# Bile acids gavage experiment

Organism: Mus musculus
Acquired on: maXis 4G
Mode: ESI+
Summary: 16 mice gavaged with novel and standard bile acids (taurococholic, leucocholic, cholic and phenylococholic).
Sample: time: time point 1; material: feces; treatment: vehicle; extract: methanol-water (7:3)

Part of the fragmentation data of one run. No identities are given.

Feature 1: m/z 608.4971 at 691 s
608.4941 <100%>; 606.4570 <9%>; 605.6783 <4%>; 605.4406 <15%>; 562.2588 <4%>; 481.2718 <4%>; 407.2317 <4%>; 404.1749 <4%>; 403.3426 <3%>; 379.1710 <3%>; 370.0813 <4%>; 328.2560 <6%>; 306.2756 <7%>; 303.2258 <7%>; 270.9801 <12%>; 256.9600 <3%>; 255.2319 <5%>; 249.1084 <4%>; 237.1134 <9%>; 226.9383 <4%>; 209.0826 <3%>; 202.9994 <7%>; 200.9526 <17%>; 179.0683 <5%>; 158.9663 <5%>; 135.0036 <38%>; 132.9913 <6%>; 124.0451 <4%>

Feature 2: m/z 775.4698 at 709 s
715.6052 <6%>; 709.4991 <9%>; 709.4031 <5%>; 641.4896 <14%>; 640.4867 <42%>; 639.4885 <100%>; 639.3953 <5%>; 599.5623 <5%>; 572.3758 <5%>; 432.2943 <7%>; 341.1574 <5%>; 298.9366 <5%>; 291.1545 <6%>; 270.9803 <6%>; 267.1205 <10%>; 257.9922 <5%>; 239.9939 <6%>; 237.1110 <7%>; 235.1248 <6%>; 217.0430 <8%>; 158.9632 <5%>; 156.9897 <6%>; 127.0564 <7%>

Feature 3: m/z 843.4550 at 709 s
738.6891 <5%>; 640.4758 <6%>; 639.4861 <7%>; 557.2670 <5%>; 556.2967 <5%>; 483.2689 <5%>; 421.2684 <5%>; 405.2683 <5%>; 382.7397 <7%>; 378.0479 <5%>; 367.1915 <7%>; 357.1558 <7%>; 317.0799 <6%>; 311.0210 <5%>; 270.9763 <6%>; 251.1316 <6%>; 248.0659 <5%>; 231.0641 <8%>; 226.9488 <100%>; 195.0672 <5%>; 177.1104 <6%>; 175.0307 <7%>; 164.0661 <5%>; 163.1090 <6%>; 159.9697 <5%>; 158.9645 <84%>; 135.0142 <5%>; 90.9801 <16%>

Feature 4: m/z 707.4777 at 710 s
663.4611 <12%>; 641.4960 <7%>; 640.4939 <66%>; 639.4877 <100%>; 639.4183 <6%>; 608.3701 <10%>; 551.3311 <8%>; 551.2770 <5%>; 505.2373 <5%>; 495.2002 <5%>; 415.1570 <6%>; 359.2481 <6%>; 355.6913 <5%>; 352.2941 <5%>; 341.1569 <7%>; 337.2650 <12%>; 337.1659 <6%>; 322.1399 <6%>; 301.1375 <5%>; 285.0022 <7%>; 226.9488 <16%>; 214.0596 <7%>; 183.0049 <6%>; 162.0513 <6%>; 149.0271 <6%>; 137.0584 <6%>; 134.9867 <7%>; 90.9825 <6%>

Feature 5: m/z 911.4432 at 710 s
735.4310 <8%>; 713.2302 <7%>; 639.4772 <8%>; 525.2915 <6%>; 524.1390 <6%>; 362.9236 <11%>; 359.0355 <7%>; 346.2448 <7%>; 301.1210 <5%>; 294.9354 <16%>; 230.0379 <6%>; 227.9504 <11%>; 226.9501 <100%>; 194.0859 <6%>; 158.9657 <34%>; 135.0102 <7%>; 123.1109 <7%>

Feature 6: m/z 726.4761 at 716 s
687.4338 <12%>; 686.4348 <46%>; 685.4315 <100%>

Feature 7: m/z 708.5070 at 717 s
666.4559 <5%>; 665.4645 <6%>; 664.4600 <17%>; 663.4451 <38%>; 640.4979 <5%>; 639.4836 <6%>; 609.3947 <8%>; 608.3917 <38%>; 607.3856 <66%>; 552.3324 <26%>; 551.3242 <100%>; 496.2629 <25%>; 495.2648 <56%>; 439.1967 <8%>; 336.9804 <4%>; 324.9054 <6%>; 323.1060 <8%>; 298.9642 <5%>; 251.1202 <4%>; 237.1139 <5%>; 226.9483 <7%>; 163.0010 <4%>

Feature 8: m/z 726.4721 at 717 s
687.4401 <11%>; 686.4346 <46%>; 685.4313 <100%>

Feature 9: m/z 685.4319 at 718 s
685.4315 <100%>

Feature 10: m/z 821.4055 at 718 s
751.5392 <7%>; 687.4468 <20%>; 686.4451 <30%>; 685.4378 <100%>; 637.2822 <7%>; 551.3400 <5%>; 495.1973 <6%>; 482.1740 <6%>; 426.9090 <6%>; 376.2018 <6%>; 372.1359 <6%>; 337.9807 <6%>; 307.1879 <5%>; 297.0188 <7%>; 239.0966 <6%>; 226.9546 <9%>; 223.0925 <5%>; 193.0796 <8%>; 184.0686 <7%>; 181.0826 <10%>

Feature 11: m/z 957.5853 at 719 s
715.1679 <4%>; 686.4388 <4%>; 685.4359 <9%>; 443.1214 <4%>; 297.1312 <12%>; 296.1578 <20%>; 295.1484 <100%>; 295.1096 <11%>; 294.9383 <15%>; 294.1751 <9%>; 294.1441 <6%>; 293.1646 <12%>; 293.1340 <41%>; 291.1619 <5%>; 291.1126 <12%>; 270.9563 <4%>; 251.1091 <5%>; 237.1084 <5%>; 235.1268 <4%>; 226.9521 <68%>; 209.1177 <5%>; 158.9698 <5%>; 152.0485 <4%>; 123.0401 <9%>

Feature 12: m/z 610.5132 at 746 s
610.5125 <100%>; 608.4739 <11%>; 607.4714 <10%>; 423.2462 <5%>; 336.1828 <6%>; 330.2763 <6%>; 328.2524 <8%>; 311.1549 <6%>; 284.2455 <6%>; 283.2615 <15%>; 279.1131 <7%>; 270.9764 <8%>; 269.9901 <5%>; 263.1921 <6%>; 263.1333 <5%>; 251.1295 <5%>; 239.1231 <5%>; 235.1338 <8%>; 221.1193 <5%>; 209.0890 <5%>; 200.9538 <8%>; 181.0855 <6%>; 135.0045 <44%>; 134.9775 <5%>; 134.0202 <9%>; 124.0430 <6%>; 123.0507 <5%>; 103.0176 <5%>

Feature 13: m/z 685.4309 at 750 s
685.4330 <100%>; 522.9965 <3%>; 455.9519 <3%>; 440.2256 <3%>; 409.2168 <5%>; 397.1712 <3%>; 383.2107 <3%>; 382.1853 <6%>; 366.1933 <4%>; 355.1253 <3%>; 327.1411 <3%>; 325.1551 <4%>; 311.9866 <4%>; 311.1472 <3%>; 309.1646 <3%>; 300.1171 <4%>; 296.1992 <3%>; 283.2521 <3%>; 278.0019 <3%>; 256.0750 <3%>; 255.2427 <3%>; 237.1198 <5%>; 216.0075 <3%>; 197.0830 <3%>; 155.1067 <3%>; 152.0658 <4%>; 132.9883 <3%>; 103.0201 <3%>

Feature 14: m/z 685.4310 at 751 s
685.4260 <100%>; 617.2704 <3%>; 461.1293 <3%>; 413.2100 <3%>; 409.1721 <3%>; 379.1675 <3%>; 368.9283 <3%>; 363.1823 <4%>; 361.1060 <3%>; 351.2063 <3%>; 343.1377 <3%>; 339.1548 <4%>; 326.1607 <3%>; 295.1513 <3%>; 250.1883 <3%>; 233.0097 <3%>; 221.1013 <3%>; 211.0999 <3%>; 209.0812 <3%>; 205.0567 <3%>; 195.1055 <4%>; 181.0863 <4%>; 176.0738 <3%>; 173.0171 <3%>; 155.1092 <3%>; 150.0615 <3%>; 148.9880 <3%>

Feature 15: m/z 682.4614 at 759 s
679.3646 <33%>; 665.4678 <38%>; 663.4419 <49%>; 615.5116 <45%>; 607.3955 <40%>; 452.2096 <37%>; 404.1998 <30%>; 351.1768 <31%>; 350.1349 <39%>; 343.1258 <30%>; 291.2159 <33%>; 269.1299 <30%>; 226.9518 <100%>; 221.1119 <33%>; 209.0740 <37%>; 163.0976 <46%>; 158.9692 <36%>; 124.0872 <32%>

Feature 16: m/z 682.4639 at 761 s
680.3490 <35%>; 679.4497 <31%>; 663.4360 <50%>; 617.3784 <30%>; 616.9225 <31%>; 615.2975 <28%>; 481.2710 <26%>; 437.3142 <33%>; 425.2199 <27%>; 411.2289 <27%>; 408.1963 <31%>; 363.1831 <42%>; 342.9884 <31%>; 337.1172 <28%>; 310.1556 <28%>; 295.1435 <34%>; 279.1182 <26%>; 270.9739 <100%>; 255.1355 <31%>; 249.0662 <33%>; 247.8291 <29%>; 237.1029 <45%>; 227.9603 <28%>; 226.9508 <55%>; 195.0975 <28%>; 135.0048 <28%>

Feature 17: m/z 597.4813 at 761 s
597.4778 <100%>; 529.3198 <5%>; 426.3035 <4%>; 395.2115 <5%>; 395.1342 <6%>; 353.1826 <5%>; 325.0024 <5%>; 324.8985 <4%>; 324.1613 <5%>; 321.1315 <5%>; 313.0794 <5%>; 307.1547 <5%>; 295.1503 <4%>; 294.1316 <4%>; 283.0471 <6%>; 261.0288 <5%>; 250.1136 <5%>; 239.1151 <5%>; 226.0699 <4%>; 221.0628 <5%>; 219.0165 <5%>; 217.1073 <4%>; 209.0771 <5%>; 202.9992 <5%>; 181.0847 <6%>; 179.0661 <5%>; 165.0925 <5%>; 158.9639 <11%>

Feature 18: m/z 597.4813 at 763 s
597.4794 <100%>; 377.1978 <5%>; 365.1868 <4%>; 359.1068 <6%>; 341.3516 <8%>; 338.1497 <4%>; 325.2023 <5%>; 323.1623 <7%>; 295.1119 <6%>; 293.1531 <5%>; 283.1013 <5%>; 264.2779 <5%>; 239.1355 <5%>; 237.1507 <4%>; 229.0492 <5%>; 226.9549 <8%>; 191.0982 <5%>; 191.0681 <8%>; 175.0329 <4%>; 167.0328 <4%>; 165.0889 <4%>; 158.9668 <17%>; 155.1064 <5%>; 135.0049 <9%>; 123.0502 <7%>; 122.1105 <5%>; 121.1002 <5%>; 102.0925 <5%>

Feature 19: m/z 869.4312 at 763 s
598.4258 <6%>; 597.4857 <18%>; 439.2219 <7%>; 409.2133 <5%>; 393.2375 <8%>; 364.2144 <7%>; 227.9607 <6%>; 226.9501 <100%>; 223.0833 <6%>; 197.0763 <10%>; 158.9645 <26%>; 135.0059 <10%>; 103.0806 <6%>

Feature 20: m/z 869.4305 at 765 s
618.4382 <5%>; 597.4825 <13%>; 421.1731 <6%>; 414.2105 <6%>; 353.1842 <6%>; 351.1770 <5%>; 319.1095 <5%>; 305.2401 <7%>; 295.1581 <6%>; 294.9367 <9%>; 273.2078 <7%>; 253.1043 <5%>; 248.1748 <6%>; 234.1208 <5%>; 226.9496 <100%>; 223.0905 <5%>; 215.0624 <5%>; 193.0882 <9%>; 162.0506 <5%>; 161.0150 <5%>; 158.9628 <15%>; 143.1138 <5%>; 140.0680 <5%>; 138.0724 <6%>

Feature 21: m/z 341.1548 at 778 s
339.1358 <5%>; 237.1092 <4%>; 209.0768 <9%>; 203.0267 <5%>; 197.0712 <5%>; 193.0818 <5%>; 165.0528 <8%>; 155.1426 <6%>; 147.0044 <7%>; 137.0599 <6%>; 135.0048 <100%>; 103.0183 <6%>

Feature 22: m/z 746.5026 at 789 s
746.5044 <83%>; 706.4900 <6%>; 683.2585 <7%>; 609.5266 <7%>; 605.5778 <11%>; 603.5305 <19%>; 587.5804 <6%>; 483.2444 <6%>; 452.8328 <6%>; 451.2903 <8%>; 425.2094 <6%>; 399.2314 <7%>; 387.1864 <8%>; 346.1146 <6%>; 266.2470 <6%>; 226.9453 <7%>; 220.0990 <6%>; 200.9520 <6%>; 186.0709 <6%>; 185.9972 <7%>; 185.0775 <13%>; 184.0752 <100%>; 167.0208 <6%>; 164.0059 <15%>; 121.1019 <7%>; 120.9712 <6%>; 101.1043 <6%>; 81.0751 <6%>

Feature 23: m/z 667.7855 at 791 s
667.7881 <100%>; 665.4548 <4%>; 665.3786 <4%>; 563.3697 <5%>; 554.8619 <3%>; 505.3298 <4%>; 496.3275 <6%>; 389.2530 <5%>; 381.1836 <4%>; 369.1884 <3%>; 367.1775 <3%>; 353.1924 <5%>; 351.2186 <3%>; 323.1501 <4%>; 322.7061 <3%>; 321.1800 <3%>; 312.2964 <3%>; 311.2927 <15%>; 283.2654 <3%>; 267.1220 <3%>; 255.1225 <3%>; 253.1154 <3%>; 251.1242 <4%>; 237.1104 <5%>; 226.9550 <10%>; 186.1249 <7%>; 177.0877 <3%>; 117.0951 <3%>

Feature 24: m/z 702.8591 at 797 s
430.9117 <12%>; 362.9247 <24%>; 294.9395 <7%>; 227.9514 <4%>; 226.9524 <100%>; 158.9666 <16%>

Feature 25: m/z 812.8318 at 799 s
810.6172 <4%>; 472.9110 <5%>; 404.9040 <5%>; 336.9250 <13%>; 270.9784 <10%>; 226.9498 <20%>; 200.9500 <4%>; 185.0781 <13%>; 184.0737 <100%>; 155.0108 <4%>
